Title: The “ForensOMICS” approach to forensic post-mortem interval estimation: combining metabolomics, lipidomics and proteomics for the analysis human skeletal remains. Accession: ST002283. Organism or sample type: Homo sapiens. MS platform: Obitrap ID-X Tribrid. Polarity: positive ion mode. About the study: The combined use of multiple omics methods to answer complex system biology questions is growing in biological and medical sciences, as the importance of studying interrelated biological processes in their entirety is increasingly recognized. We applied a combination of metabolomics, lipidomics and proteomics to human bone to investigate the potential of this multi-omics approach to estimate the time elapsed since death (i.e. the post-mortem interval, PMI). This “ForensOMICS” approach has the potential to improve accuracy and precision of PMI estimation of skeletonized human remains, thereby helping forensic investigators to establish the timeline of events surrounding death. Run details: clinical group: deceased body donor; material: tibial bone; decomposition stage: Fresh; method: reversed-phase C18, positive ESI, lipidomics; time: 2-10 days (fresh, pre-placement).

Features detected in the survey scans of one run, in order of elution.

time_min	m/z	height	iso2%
3.87	367.3374	3.9e5	-
3.87	362.2376	3.1e5	-
3.87	902.6283	2.8e5	-
3.87	450.3047	2.7e5	-
3.87	495.2491	2.5e5	-
3.89	478.4476	3.8e5	-
3.89	517.3720	2.4e5	-
3.90	455.3720	9.6e5	-
3.90	450.4164	7.1e5	-
3.90	408.2805	6.2e5	60
3.90	1036.7719	5.4e5	-
3.90	401.3426	5.3e5	-
3.90	879.6117	4.9e5	-
3.90	1080.7989	4.7e5	-
3.90	1168.8509	4.5e5	33
3.90	844.0852	4.2e5	-
3.90	716.5158	4.1e5	-
3.90	901.6259	3.6e5	-
3.90	964.7143	3.2e5	-
3.90	1052.7666	2.9e5	-
3.90	591.4597	2.8e5	-
3.90	866.0987	2.6e5	-
3.90	815.0782	2.5e5	-
3.90	750.0120	2.4e5	-
3.90	717.5556	2.4e5	-
3.91	673.4988	5.4e5	-
3.91	441.2987	4.9e5	-
3.91	423.3248	4.5e5	-
3.91	823.6583	3.9e5	39
3.91	448.2337	3.1e5	-
3.91	427.2831	3.0e5	-
3.91	434.2568	2.4e5	-
3.92	446.2365	5.1e5	-
3.92	485.3610	4.1e5	-
3.92	661.4657	3.6e5	-
3.92	463.3793	3.4e5	-
3.92	662.4656	2.9e5	-
3.92	715.5125	2.8e5	-
3.92	501.3567	2.7e5	-
3.92	414.3355	2.6e5	-
